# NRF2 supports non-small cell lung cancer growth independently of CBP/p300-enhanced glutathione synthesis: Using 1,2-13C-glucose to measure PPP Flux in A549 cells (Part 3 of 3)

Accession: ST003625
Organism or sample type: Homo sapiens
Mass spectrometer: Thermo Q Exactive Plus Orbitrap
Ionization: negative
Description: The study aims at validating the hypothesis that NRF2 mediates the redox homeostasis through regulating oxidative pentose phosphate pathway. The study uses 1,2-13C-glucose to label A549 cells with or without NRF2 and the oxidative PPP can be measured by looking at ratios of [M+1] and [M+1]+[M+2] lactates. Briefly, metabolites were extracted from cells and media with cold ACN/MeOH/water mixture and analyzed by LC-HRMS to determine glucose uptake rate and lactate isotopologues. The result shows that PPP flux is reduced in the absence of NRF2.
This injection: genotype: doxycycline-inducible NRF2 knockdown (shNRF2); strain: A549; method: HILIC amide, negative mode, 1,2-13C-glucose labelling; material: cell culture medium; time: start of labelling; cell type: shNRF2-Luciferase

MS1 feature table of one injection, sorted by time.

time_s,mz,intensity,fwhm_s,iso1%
111,142.040,7.1e4,13,-
111,249.102,4.6e5,2,-
111,178.050,2.4e5,7,-
111,285.271,9.5e4,12,-
111,116.970,7.4e4,3,-
112,242.043,7.3e5,23,-
112,85.028,2.5e5,19,-
112,95.980,1.0e5,9,-
112,169.876,2.1e5,2,-
112,327.086,8.6e4,14,-
112,337.236,8.4e4,16,-
112,132.037,9.6e5,3,-
112,134.893,9.5e5,2,-
112,381.881,4.6e5,36,-
112,146.907,1.5e5,9,-
112,390.847,1.3e5,10,-
112,278.972,1.0e5,4,-
112,128.045,8.6e4,16,-
112,192.059,7.9e4,16,-
112,282.252,7.2e4,17,-
113,383.881,4.3e5,35,-
113,118.055,1.4e5,5,-
113,99.924,1.2e5,2,-
113,171.873,1.1e5,12,-
113,158.081,8.4e4,11,-
113,201.905,8.1e4,3,-
113,196.903,7.9e4,3,-
113,117.927,9.1e5,6,8
113,114.933,4.2e5,5,-
113,136.890,3.9e5,4,-
113,130.991,9.4e5,3,-
113,158.938,7.9e5,7,-
113,118.926,2.5e5,4,-
113,135.894,1.2e5,6,-
113,248.948,9.2e4,6,-
113,251.059,8.3e4,13,-
113,115.919,8.1e4,8,-
113,60.014,7.9e4,3,-
113,273.883,7.2e4,6,-
113,161.913,2.1e5,6,-
113,159.938,1.8e5,5,-
113,99.044,1.3e5,5,-
113,249.002,9.2e4,7,-
114,272.883,2.7e5,4,-
114,169.876,2.4e5,2,-
114,82.040,1.2e5,7,-
114,148.905,7.7e4,4,-
114,249.097,3.9e5,4,-
114,256.960,7.3e4,17,-
114,137.023,7.2e4,8,-
115,130.991,9.3e5,2,-
115,86.023,1.5e5,34,-
115,100.932,1.4e5,7,-
115,249.997,7.0e4,5,-
115,268.094,6.9e4,9,-
116,188.971,8.2e4,20,-
116,158.126,6.9e4,12,-
116,169.876,2.4e5,3,-
116,365.267,7.0e4,18,-
116,110.023,6.9e4,8,-
117,249.100,4.9e5,5,-
117,142.974,1.3e5,40,-
117,66.008,1.3e5,6,-
117,98.023,8.3e5,5,-
117,112.984,6.3e5,15,-
117,351.221,1.3e5,5,-
117,249.001,8.3e4,4,-
117,248.948,8.1e4,2,-
117,143.990,1.2e5,17,-
117,266.078,7.0e4,14,-
118,117.018,1.3e5,7,-
118,91.029,6.3e5,20,-
118,85.998,2.4e5,55,-
118,131.060,1.7e5,3,-
118,136.990,1.6e5,13,-
119,127.000,1.1e6,16,-
119,156.990,9.6e5,115,-
119,98.023,9.4e5,2,-
119,258.046,4.7e5,16,9
119,124.000,2.6e5,39,-
119,240.035,1.9e5,14,-
119,223.019,1.4e5,6,-
119,284.141,7.0e4,3,-
119,298.156,1.9e5,3,-
119,223.046,9.5e4,4,-
119,314.930,7.9e4,8,-
119,169.873,7.5e4,5,-
119,238.135,6.1e5,3,-
119,180.041,9.4e4,5,-
119,129.055,3.1e5,26,-
119,146.907,1.4e5,4,-
120,248.846,4.8e5,7,-
120,239.138,1.3e5,4,-
120,287.984,1.0e5,8,-
120,262.988,9.2e4,26,-
120,98.023,1.1e6,1,7
121,130.991,1.5e6,3,-
121,124.000,1.5e5,5,-
121,167.877,3.1e5,37,-
121,169.876,2.9e5,4,-
121,89.023,1.3e5,4,-
121,236.953,4.4e5,2,-
121,213.879,1.6e5,1,-
121,135.894,1.4e6,1,-
121,98.023,8.4e5,11,-
121,257.819,1.4e5,1,-
121,255.822,1.2e5,1,-
122,137.034,8.7e5,1,-
122,314.995,2.0e5,6,-
122,96.968,1.7e5,12,-
122,242.103,7.8e4,5,-
122,186.076,6.9e4,3,-
122,217.020,8.7e5,5,6
122,310.036,6.9e5,2,15
122,119.946,6.9e5,4,-
122,195.905,5.2e5,5,11
122,230.034,4.5e5,2,-
122,431.229,4.0e5,2,21
122,121.943,2.4e5,3,-
122,228.027,2.3e5,6,-
122,271.041,2.3e5,5,-
122,192.911,2.2e5,4,-
122,187.046,1.5e5,2,-
122,400.101,1.3e5,3,-
122,144.040,1.2e5,3,-
122,219.054,1.2e5,3,-
122,240.028,1.1e5,7,-
122,200.128,1.1e5,9,-
122,315.181,8.8e4,2,-
122,201.016,8.7e4,4,-
122,235.072,8.5e4,2,-
122,329.152,8.5e4,2,-
122,118.040,8.3e4,5,-
122,241.050,7.6e4,2,-
122,274.111,7.5e4,2,-
122,185.045,7.1e4,4,-
122,230.025,7.1e4,10,-
122,249.096,3.2e5,2,-
122,112.014,2.4e5,11,-
122,302.091,1.5e5,2,-
122,125.899,1.5e5,4,-
122,186.924,1.5e5,2,-
122,129.990,1.4e5,4,-
122,277.033,1.4e5,5,-
122,176.038,1.4e5,5,-
122,316.890,1.3e5,5,-
122,166.017,1.2e5,3,-
122,164.022,8.6e4,2,-
122,249.002,8.3e4,2,-
122,286.772,8.1e4,4,-
122,295.085,7.4e4,10,-
122,174.003,6.9e4,10,-
123,162.841,3.2e5,4,-
123,122.975,1.8e5,4,-
123,159.844,1.5e5,4,-
123,173.967,1.2e5,2,-
123,105.988,1.1e5,18,-
123,300.039,7.2e4,2,-
123,346.260,7.0e4,25,-
123,169.833,1.5e6,15,-
123,167.836,1.3e6,15,-
123,132.899,1.2e6,10,-
123,130.956,8.1e5,6,-
123,171.831,8.0e5,15,-
123,160.934,6.9e5,2,-
123,103.972,6.4e5,2,-
123,174.963,4.4e5,3,-
123,275.036,3.7e5,11,-
123,105.969,2.4e5,3,-
123,173.828,2.3e5,15,-
123,138.889,1.9e5,8,-
123,254.938,1.9e5,9,-
123,152.883,1.7e5,6,-
123,168.835,1.5e5,6,-
123,197.807,1.2e5,7,-
123,303.067,9.1e4,3,-
123,202.828,9.0e4,4,-
123,173.885,7.6e4,5,-
123,173.045,7.0e4,3,-
123,159.904,3.5e5,2,-
123,371.104,3.4e5,6,21
123,325.184,2.5e5,49,-
123,238.913,2.2e5,3,-
123,197.957,1.5e5,2,-
123,172.829,1.3e5,3,-
123,385.228,1.3e5,3,-
123,268.801,9.3e4,3,-
123,469.141,8.9e4,4,-
123,138.038,8.7e4,5,-
123,344.075,7.9e4,3,-
123,312.172,7.7e4,5,-
123,127.947,7.1e4,3,-
123,249.017,7.0e4,4,-
123,116.971,3.2e5,6,-
123,560.875,3.1e5,11,-
123,222.968,2.9e5,10,-
123,170.832,2.2e5,5,-
123,93.045,1.8e5,6,-
123,61.019,1.6e5,4,-
123,166.834,1.3e5,3,-
123,171.888,1.2e5,11,-
123,323.961,8.8e4,12,-
124,192.958,2.7e5,10,-
124,204.825,1.3e5,2,-
124,339.200,9.9e4,4,-
124,233.924,7.4e4,6,-
124,137.034,1.1e6,5,-
124,123.901,5.5e5,12,-
124,288.909,5.3e5,6,-
124,232.924,5.1e5,6,-
124,96.921,5.0e5,2,-
124,272.883,3.3e5,2,-
124,212.928,2.8e5,4,-
124,125.899,1.9e5,3,-
124,174.953,1.3e5,1,-
124,289.908,1.1e5,2,-
124,234.921,1.0e5,1,-
124,270.898,1.0e5,6,-
124,273.883,8.4e4,2,-
124,262.784,7.3e4,3,-
124,286.912,1.2e6,6,-
124,144.869,1.2e6,2,-
124,180.839,7.9e5,9,-
124,130.888,7.6e5,8,-
124,235.953,3.2e5,2,-
124,132.885,3.1e5,8,-
124,287.911,2.0e5,4,-
124,150.886,1.4e5,6,-
124,154.946,1.3e5,1,-
124,127.896,1.1e5,9,-
124,366.886,8.6e4,4,-
124,292.891,7.7e4,3,-
124,209.934,8.6e5,6,13
124,249.100,4.8e5,4,-
124,336.898,2.1e5,6,-
124,236.929,1.4e5,4,-
124,364.889,1.3e5,3,-
124,196.994,7.3e4,6,-
125,100.932,2.5e5,3,-
125,160.841,1.3e5,8,-
125,562.874,1.3e5,10,-
125,119.034,1.4e6,2,-
125,135.944,2.9e5,8,-
125,134.883,8.0e4,4,-
125,144.869,1.3e6,3,-
125,128.891,7.1e5,7,16
125,110.898,4.5e5,8,-
125,131.889,1.2e5,5,-
125,172.957,4.9e5,6,-
125,386.944,8.7e4,3,-
126,346.871,1.5e6,7,-
126,312.908,7.3e5,6,27
126,124.990,3.5e5,7,-
126,159.938,2.0e5,10,-
126,257.924,2.0e5,5,-
126,125.899,1.9e5,2,-
126,300.968,1.7e5,7,-
126,87.971,9.0e4,5,-
126,367.872,7.9e4,7,-
126,146.866,1.4e6,8,-
126,96.921,5.0e5,4,-
126,311.912,2.1e5,6,-
126,259.936,1.7e5,8,-
126,182.836,1.4e5,7,-
126,170.910,1.3e5,9,-
126,112.895,8.3e4,6,-
126,134.889,8.1e4,2,-
126,136.862,3.4e5,8,-
126,251.945,1.4e5,7,-
126,137.939,9.0e4,10,-
127,134.864,6.4e5,8,-
127,153.867,3.7e5,10,-
127,250.945,2.4e5,5,-
127,222.990,8.9e4,10,-
127,277.931,8.2e4,3,-
127,258.921,6.6e5,5,-
127,99.924,9.7e4,11,-
127,195.810,8.3e4,9,-
127,173.003,7.8e5,12,-
127,178.839,5.1e5,9,-
127,132.953,3.3e5,10,-
127,72.942,1.8e5,7,-
127,95.980,1.1e5,2,-
127,339.927,8.3e4,2,-
127,260.917,7.7e4,5,-
127,334.913,7.6e4,3,-
128,330.919,1.5e6,5,27
128,176.842,1.2e6,9,-
128,132.867,1.2e6,8,-
128,348.869,1.1e6,7,5
128,276.978,5.0e5,7,21
128,250.981,4.5e5,6,-
128,471.943,4.0e5,8,-
128,314.905,3.3e5,6,-
128,155.865,2.4e5,10,-
128,168.913,1.8e5,8,-
128,118.968,1.3e5,9,-
128,234.931,1.1e5,9,-
128,158.938,1.4e6,5,3
128,178.842,9.6e5,9,-
128,257.939,5.3e5,8,-
128,148.863,5.0e5,8,-
128,198.954,4.9e5,9,-
128,329.922,4.0e5,5,-
128,276.931,3.8e5,5,-
128,78.950,1.9e5,8,-
128,259.920,1.2e5,3,-
128,275.981,1.2e5,7,-
128,275.935,8.8e4,2,-
128,144.869,1.3e6,3,-
128,70.945,1.8e5,8,-
128,156.944,1.1e5,2,-
128,108.901,6.3e5,8,-
128,252.941,5.5e5,9,-
128,125.899,2.0e5,3,-
128,162.838,1.1e5,8,-
129,252.978,2.0e5,6,-
129,248.948,8.9e4,5,-
129,154.946,1.5e5,5,-
129,364.889,1.1e5,3,-
129,194.955,9.4e4,1,-
129,96.921,5.2e5,3,-
129,272.883,2.6e5,2,-
129,130.991,6.8e5,1,-
129,76.953,2.7e5,8,-
129,173.885,7.2e4,4,-
130,119.034,1.5e6,6,-
130,103.972,5.8e5,2,-
130,238.913,2.4e5,2,-
130,105.969,2.3e5,2,-
130,280.938,1.5e5,2,-
130,166.983,1.1e5,3,-
130,314.083,8.5e4,2,-
130,247.041,7.5e4,2,-
130,132.945,7.1e4,5,-
130,155.910,1.5e6,2,14
130,160.934,6.4e5,2,-
130,220.970,4.7e5,9,-
130,174.963,4.2e5,2,13
130,321.023,2.9e5,2,-
130,301.051,2.4e5,4,-
130,85.998,2.3e5,42,-
130,173.967,1.5e5,2,-
130,134.842,1.4e5,3,-
130,134.888,1.3e5,6,-
130,373.101,1.2e5,4,-
130,166.834,1.1e5,2,-
130,187.097,1.1e5,8,-
130,323.020,1.0e5,9,-
130,262.784,9.7e4,2,-
130,173.045,9.6e4,5,-
130,315.067,9.5e4,3,-
130,297.243,8.6e4,6,-
130,161.935,8.4e4,2,-
130,159.029,8.4e4,4,-
130,137.966,8.0e4,4,-
130,87.019,6.9e4,4,-
130,135.970,1.2e6,29,-
130,248.846,4.6e5,6,-
130,134.895,4.2e5,3,-
130,398.104,3.1e5,2,24
130,159.904,2.9e5,2,-
130,300.067,2.7e5,2,-
130,164.839,2.4e5,3,-
130,342.078,2.2e5,2,-
130,156.042,2.0e5,3,-
130,327.067,1.7e5,3,-
130,217.011,1.6e5,7,-
130,134.899,1.6e5,2,-
130,161.841,1.6e5,2,-
130,273.056,1.5e5,2,-
130,201.036,1.3e5,3,-
130,187.060,1.2e5,4,-
130,284.775,1.2e5,3,-
130,268.801,9.8e4,2,-
130,253.941,9.5e4,3,-
130,328.062,9.3e4,4,-
130,309.101,9.3e4,2,-
130,128.045,8.9e4,3,-
130,304.107,8.8e4,2,-
130,210.842,8.5e4,3,-
130,245.043,8.3e4,12,-
130,302.064,8.2e4,2,-
130,199.000,8.2e4,2,-
130,362.980,7.7e4,4,-
130,127.025,7.4e4,1,-
130,266.804,7.2e4,2,-
130,158.039,7.0e4,9,-
130,242.025,7.0e4,2,-
130,282.935,7.0e4,1,-
130,190.036,8.3e5,3,7
130,310.036,7.7e5,2,15
130,119.946,7.2e5,7,-
130,181.061,3.5e5,2,-
130,175.000,3.3e5,12,-
130,357.239,2.0e5,2,-
130,125.899,1.9e5,3,-
130,293.176,1.9e5,4,-
130,259.050,1.8e5,2,-
130,119.975,1.8e5,4,-
